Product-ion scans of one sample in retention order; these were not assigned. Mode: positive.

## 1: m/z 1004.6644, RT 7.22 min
strong (>30%): 1004.665
medium (5-30%): 758.532
weak (<5%): 129.099 135.122 137.101 207.101 215.143 221.159 227.129 247.094 247.127 249.142 255.208 259.213 261.148 267.123 271.192 273.181 273.222 291.191 321.231 368.250 409.257 435.235 465.284 468.324 473.253 515.335 593.243 638.426 759.463 759.523 760.512 785.455 944.675 1002.647

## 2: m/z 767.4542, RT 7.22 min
strong (>30%): 184.076 435.234 449.250 561.335 595.343 765.534
medium (5-30%): 109.108 139.041 139.118 195.101 207.099 211.091 223.130 251.127 263.123 267.125 277.138 282.139 307.156 323.146 333.208 335.148 365.187 405.222 407.234 423.235 433.254 434.267 436.241 450.256 451.230 507.258 563.351 596.344 765.459 767.462

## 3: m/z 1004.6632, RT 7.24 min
strong (>30%): 1004.666
medium (5-30%): 99.090 104.110 121.107 123.046 149.136 159.119 184.054 184.081 185.138 193.122 195.095 207.144 213.125 233.159 250.119 255.205 269.213 275.236 277.222 279.114 309.092 317.204 333.209 334.208 335.227 351.205 512.340 515.319 559.358 561.347 565.309 617.341 627.418 759.449 1002.683

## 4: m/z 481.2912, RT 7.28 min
strong (>30%): 355.223 481.291
medium (5-30%): 356.228
weak (<5%): 357.228 373.235

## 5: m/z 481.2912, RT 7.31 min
strong (>30%): 355.224 481.291
medium (5-30%): 356.226
weak (<5%): 357.222 373.241

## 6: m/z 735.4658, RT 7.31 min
strong (>30%): 184.075 647.377
medium (5-30%): 185.082 186.078 195.101 198.050 207.102 211.060 221.114 223.132 247.134 303.159 317.208 333.204 335.146 335.216 349.159 362.170 375.178 389.232 391.247 435.228 445.254 446.264 463.266 475.271 487.264 501.285 517.350 559.289 563.353 589.366 613.374 614.380 648.386 733.444

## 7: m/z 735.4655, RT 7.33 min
strong (>30%): 184.075 487.264 501.282 575.355 613.370 647.376 648.380
medium (5-30%): 153.055 185.079 207.101 211.059 223.129 247.131 263.124 303.157 317.208 333.201 335.147 335.217 389.227 391.243 445.256 447.238 461.251 463.267 475.266 485.285 488.271 517.352 557.348 559.291 573.373 576.354 589.372 614.373 735.471

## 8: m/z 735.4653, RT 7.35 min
strong (>30%): 184.075 263.124 335.218 407.239 423.235 487.266 501.282 557.345 575.356 647.379 648.377
medium (5-30%): 207.101 211.058 221.117 247.132 277.140 303.158 317.207 333.206 335.145 389.225 391.244 405.259 435.237 437.251 449.249 461.252 463.266 475.261 485.285 488.270 517.351 573.373 576.359 589.366 613.369

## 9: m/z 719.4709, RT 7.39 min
strong (>30%): 184.076 423.233 447.234 463.266 487.266 559.358 573.372 575.354 591.349 631.385 719.473
medium (5-30%): 209.118 211.058 263.127 317.208 333.203 335.146 335.217 351.182 351.217 405.217 405.264 407.237 421.250 433.260 435.231 445.257 449.248 557.347 576.363 577.520 592.350 613.374 632.392 685.458 717.460

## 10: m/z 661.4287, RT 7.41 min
strong (>30%): 207.100 317.207 333.203 501.318 502.322
medium (5-30%): 163.116 195.103 221.115 233.115 235.091 247.130 249.110 249.143 251.089 261.147 277.217 279.118 318.215 319.149 331.189 334.206 335.219 347.181 367.209 375.214 389.228 499.340 500.340 503.327 515.337 516.331 573.342 627.422 628.432 659.406 661.428

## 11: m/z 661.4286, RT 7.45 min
strong (>30%): 207.102 317.207 333.203 501.317
medium (5-30%): 119.091 149.138 163.115 205.120 221.115 223.133 227.127 233.118 245.114 247.133 267.122 289.176 305.137 318.210 319.156 331.191 334.202 335.221 347.192 349.199 390.237 401.223 499.337 502.322 505.351 515.332 516.341 611.422 627.421 628.422 659.406 661.423

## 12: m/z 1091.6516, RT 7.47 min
strong (>30%): 933.577 934.569 1091.646
medium (5-30%): 119.089 151.113 207.099 241.152 247.133 267.124 333.202 347.180 405.225 433.214 436.340 447.228 461.244 545.329 589.333 599.325 599.351 601.340 603.344 614.346 629.363 666.641 715.438 725.442 731.468 739.440 787.456 899.549 931.540 935.557 1045.602 1057.649 1089.637

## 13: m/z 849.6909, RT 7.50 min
strong (>30%): 436.339
medium (5-30%): 184.075 437.343 438.346

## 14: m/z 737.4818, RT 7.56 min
strong (>30%): 184.075 207.102 211.059 223.133 263.127 322.139 335.149 407.239 423.234 577.372 737.483
medium (5-30%): 139.040 195.102 221.117 253.105 267.125 293.139 295.151 337.231 349.164 389.234 405.224 405.258 406.234 421.256 424.239 435.235 447.235 461.251 517.352 519.247 559.357 573.344 578.372 607.347 649.394

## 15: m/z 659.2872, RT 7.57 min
strong (>30%): 659.285
medium (5-30%): 107.091 121.104 125.059 145.067 163.077 175.148 186.090 197.119 207.101 211.131 221.116 225.113 235.095 235.135 243.203 247.129 267.124 277.214 291.190 295.215 305.144 316.053 317.210 329.067 335.215 337.229 347.186 347.225 465.280 471.287 472.296 546.383 551.344 657.395 657.427

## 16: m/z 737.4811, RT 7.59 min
strong (>30%): 184.073 263.127 447.233 461.253 573.337 607.348 737.477
medium (5-30%): 207.101 253.105 277.142 279.121 311.143 319.223 322.136 333.198 335.146 377.193 405.227 407.237 423.241 435.233 445.253 448.236 462.251 463.259 519.253 559.356 574.344 575.390 577.372 578.374 591.378 608.353 649.394 703.466 735.468

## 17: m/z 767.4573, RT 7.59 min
strong (>30%): 184.074 423.234
medium (5-30%): 133.105 164.013 186.079 191.111 193.127 195.101 197.138 198.052 211.059 222.118 223.130 224.135 229.146 249.107 251.121 267.123 275.201 293.141 307.154 311.150 323.146 379.171 394.235 395.236 411.230 412.239 461.262 477.242 479.263 480.262 595.349 603.533 626.522 767.449

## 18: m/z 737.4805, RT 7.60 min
strong (>30%): 184.076 447.234 448.236 461.248 737.482
medium (5-30%): 135.081 195.101 207.101 263.126 277.138 293.135 311.143 319.222 322.138 333.203 335.147 349.164 389.232 391.209 405.220 423.231 435.237 445.256 449.245 462.250 487.267 519.255 547.356 559.358 573.336 577.371 578.376 591.387 607.344 608.344 735.465

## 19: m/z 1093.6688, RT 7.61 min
strong (>30%): 1093.667
medium (5-30%): 221.114 227.130 333.208 405.225 419.241 431.241 473.250 477.246 491.260 557.350 573.337 587.364 603.359 627.343 643.342 657.379 699.442 713.449 715.436 727.428 731.434 739.428 843.562 899.553 933.558 934.565 935.563 1005.588 1006.576 1059.664 1091.647
weak (<5%): 181.048 629.366 733.442 1060.671

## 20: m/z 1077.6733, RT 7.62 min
strong (>30%): 1077.675
medium (5-30%): 189.112 333.200 351.216 391.215 421.217 431.248 571.304 573.337 587.354 603.342 615.355 629.363 633.363 646.420 657.360 659.379 697.423 715.438 729.450 741.445 753.457 755.479 771.479 900.559 917.568 918.550 918.595 932.573 987.566 989.582 990.580 1043.667 1044.670 1074.672 1075.662

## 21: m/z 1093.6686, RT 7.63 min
strong (>30%): 1093.668
medium (5-30%): 587.343 715.440 899.554 933.556 934.553 947.574 1005.583
weak (<5%): 221.118 237.108 333.200 349.197 389.229 405.226 417.223 429.224 443.242 489.237 573.340 588.356 589.337 603.350 615.357 627.352 629.366 645.365 697.429 699.435 739.437 741.441 843.556 915.541 931.581 935.559 1059.652 1060.671

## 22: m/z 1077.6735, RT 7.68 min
strong (>30%): 1077.673
medium (5-30%): 771.462 917.562 918.565 931.583 933.559 989.587 990.588 1043.671 1075.655
weak (<5%): 333.202 461.248 587.354 589.332 601.336 603.351 627.354 645.363 659.375 739.440 755.462 757.451 772.478 773.456 785.474 787.465 829.471 843.492 883.560 897.562 899.560 915.573 919.566 932.581 934.563 1044.673

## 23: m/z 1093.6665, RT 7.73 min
strong (>30%): 1091.655 1093.668
medium (5-30%): 236.107 347.182 349.197 377.160 405.189 433.222 461.259 503.260 543.322 561.304 589.344 599.346 603.342 615.350 617.359 627.367 631.376 633.355 643.352 661.352 713.426 753.449 754.465 755.460 759.436 773.437 783.461 817.468 920.534 931.565 933.557 934.539 1059.666 1089.635

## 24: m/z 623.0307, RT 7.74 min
strong (>30%): 477.988 540.005 558.016 623.031
medium (5-30%): 289.945 331.953 351.959 393.968 413.976 415.972 455.985 457.983 475.994 541.008
weak (<5%): 287.948 290.928 292.923 309.951 329.956 333.948 353.952 373.964 391.976 395.964 411.976 478.987 559.019

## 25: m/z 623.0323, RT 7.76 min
strong (>30%): 477.990 540.006 623.031
medium (5-30%): 289.944 331.952 351.959 353.952 393.970 413.976 415.971 455.988 475.994 541.008 558.016
weak (<5%): 269.939 287.948 290.929 329.956 352.946 395.964 457.987 478.984 559.018

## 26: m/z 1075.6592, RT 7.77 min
strong (>30%): 1075.655
medium (5-30%): 333.203 449.213 459.235 573.327 585.340 589.321 601.357 603.345 627.355 643.351 645.361 657.383 659.369 685.408 697.414 711.472 741.449 753.453 755.427 755.473 757.435 771.457 827.471 855.495 881.544 897.539 913.579 915.554 916.544 917.554 929.570 931.580 943.572 987.569 1073.645

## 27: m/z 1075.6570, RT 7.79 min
strong (>30%): 1075.656
medium (5-30%): 207.101 333.202 347.178 405.222 443.241 459.232 531.319 573.331 589.327 599.344 601.334 603.355 627.341 645.359 657.366 673.377 699.441 713.409 755.429 755.463 769.458 770.452 799.456 881.544 883.534 913.576 915.547 916.564 917.556 929.568 931.586 987.584 988.583 989.603 1073.629

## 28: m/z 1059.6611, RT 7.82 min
strong (>30%): 1057.651 1059.666
medium (5-30%): 189.130 317.207 331.187 405.226 421.221 433.254 475.261 561.344 573.339 587.350 589.326 601.354 603.343 613.326 629.365 641.372 683.445 697.429 715.410 717.463 731.464 741.453 753.447 755.462 779.471 782.459 789.469 867.542 881.560 899.561 900.554 901.561 971.580 973.578

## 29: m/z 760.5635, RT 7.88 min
strong (>30%): 184.075
medium (5-30%): 138.095 156.105 185.079 257.226 272.258 274.252 275.238 290.248 308.258
weak (<5%): 121.105 126.095 145.104 147.083 245.226 254.246 261.222 273.221 273.262 278.248 291.239 292.236 292.262 309.261 436.344 528.476 546.486 562.491 580.496

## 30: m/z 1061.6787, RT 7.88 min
strong (>30%): 1061.679
medium (5-30%): 221.113 333.205 335.217 443.241 517.275 531.326 557.346 617.367 629.368 699.431 701.421 715.445 717.445 741.451 755.468 756.473 763.473 771.491 801.488 809.484 867.559 881.571 883.548 885.489 897.582 899.578 901.571 902.562 915.578 940.584 973.595 974.596 1027.675 1058.647 1059.660

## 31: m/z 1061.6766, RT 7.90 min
strong (>30%): 1061.676
medium (5-30%): 109.105 135.123 153.095 333.202 531.290 559.293 615.374 629.366 641.366 655.383 685.419 713.410 729.448 731.460 741.448 755.478 757.453 771.469 785.472 813.488 829.514 867.562 899.589 901.567 902.565 915.572 917.565 973.591 974.585 975.607 1027.676 1028.668 1057.648 1058.659 1059.661

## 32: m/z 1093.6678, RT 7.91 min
strong (>30%): 1091.665 1093.667
medium (5-30%): 181.052 207.100 293.137 405.221 417.225 433.218 443.240 461.250 464.244 465.244 543.328 545.269 561.335 569.347 587.352 589.338 601.344 602.356 615.347 619.348 629.363 641.360 643.375 645.360 657.352 667.389 699.371 715.437 749.445 785.476 787.461 921.558 933.559 961.585

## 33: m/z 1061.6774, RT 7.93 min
strong (>30%): 1061.678
medium (5-30%): 333.201 335.211 473.249 557.334 615.340 629.359 633.360 715.439 717.459 729.454 739.483 741.457 744.448 755.473 756.471 757.448 769.487 771.457 785.486 867.561 868.565 883.566 899.574 900.559 901.569 902.565 903.581 915.577 916.578 971.579 973.582 975.599 1027.664 1058.651 1059.665

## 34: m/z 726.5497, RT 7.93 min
strong (>30%): 184.075
medium (5-30%): 245.230 257.227 274.254 275.237 292.265 589.553
weak (<5%): 98.990 105.075 109.107 125.005 133.104 145.104 159.118 163.115 185.077 272.258 276.242 306.273 337.274 528.477 546.484 587.535

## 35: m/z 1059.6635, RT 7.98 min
strong (>30%): 741.458 901.571 971.564 1059.661
medium (5-30%): 221.114 277.216 333.203 389.227 573.342 585.339 589.330 591.342 603.351 627.378 629.368 641.366 683.380 683.450 699.448 717.459 725.452 739.464 742.466 743.460 755.469 756.468 771.456 801.479 813.485 814.474 867.551 899.558 902.567 972.574 973.587 1013.627

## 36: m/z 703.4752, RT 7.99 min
strong (>30%): 184.075 527.297 615.385
medium (5-30%): 139.040 195.103 207.100 209.116 211.058 223.128 247.133 267.121 295.156 303.154 311.147 317.209 323.143 335.222 373.234 375.178 391.246 403.248 433.254 445.253 446.262 463.264 475.267 487.270 502.365 503.357 515.308 528.297 575.359 597.376 598.379 616.392 703.481

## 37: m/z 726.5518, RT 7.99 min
strong (>30%): 184.075 274.253
medium (5-30%): 145.105 245.226 257.229 272.257 275.238 292.259 546.494 587.538 589.553
weak (<5%): 95.094 105.074 107.090 109.106 117.074 119.087 123.119 125.002 131.087 135.118 147.118 159.118 163.118 173.135 191.183 193.197 246.229 258.228 262.254 276.240 293.259 306.277 528.476 529.476 530.483

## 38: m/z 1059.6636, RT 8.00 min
strong (>30%): 901.574 1059.665
medium (5-30%): 107.090 181.052 207.105 275.201 333.202 405.225 419.235 435.240 449.253 557.347 573.330 589.335 601.335 603.360 615.349 629.368 659.370 701.403 715.471 733.443 741.450 742.461 743.436 755.464 771.471 813.477 867.560 889.563 902.575 915.584 971.562 1013.605 1014.634 1025.663

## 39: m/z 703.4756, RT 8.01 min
strong (>30%): 184.075 487.266
medium (5-30%): 124.094 185.079 207.100 211.058 223.130 229.143 247.130 263.126 311.145 317.210 335.149 335.217 375.171 391.239 407.234 423.228 433.258 435.237 445.256 446.262 459.273 463.271 464.262 475.266 488.270 502.362 527.296 557.344 558.346 575.357 576.366 597.385 615.385 616.400

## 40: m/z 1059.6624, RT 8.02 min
strong (>30%): 277.217 333.201 557.342 615.358 629.363 971.580 1059.664
medium (5-30%): 139.113 275.202 405.223 474.255 475.266 489.241 503.267 559.292 613.369 627.352 631.378 683.371 697.436 713.425 715.433 729.451 741.460 753.444 755.466 771.460 817.475 889.561 890.570 901.561 973.562 973.608 1013.621 1025.665 1057.641

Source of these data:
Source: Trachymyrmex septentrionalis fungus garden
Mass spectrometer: maXis
Study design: Fungus gardens of the fungus-growing ant Trachymyrmex septentrionalis were treated with Trichoderma sp. JKS1884 or PBS control or left untreated (dry), with or without ants. Fungus garden and ant extracts were sampled at day 0, 2 and 4 to follow metabolite changes during colonization.
Treatment: untreated (dry)
Material: fungus garden
Extract: dichloromethane:methanol 2:1
Time: day 2
Project: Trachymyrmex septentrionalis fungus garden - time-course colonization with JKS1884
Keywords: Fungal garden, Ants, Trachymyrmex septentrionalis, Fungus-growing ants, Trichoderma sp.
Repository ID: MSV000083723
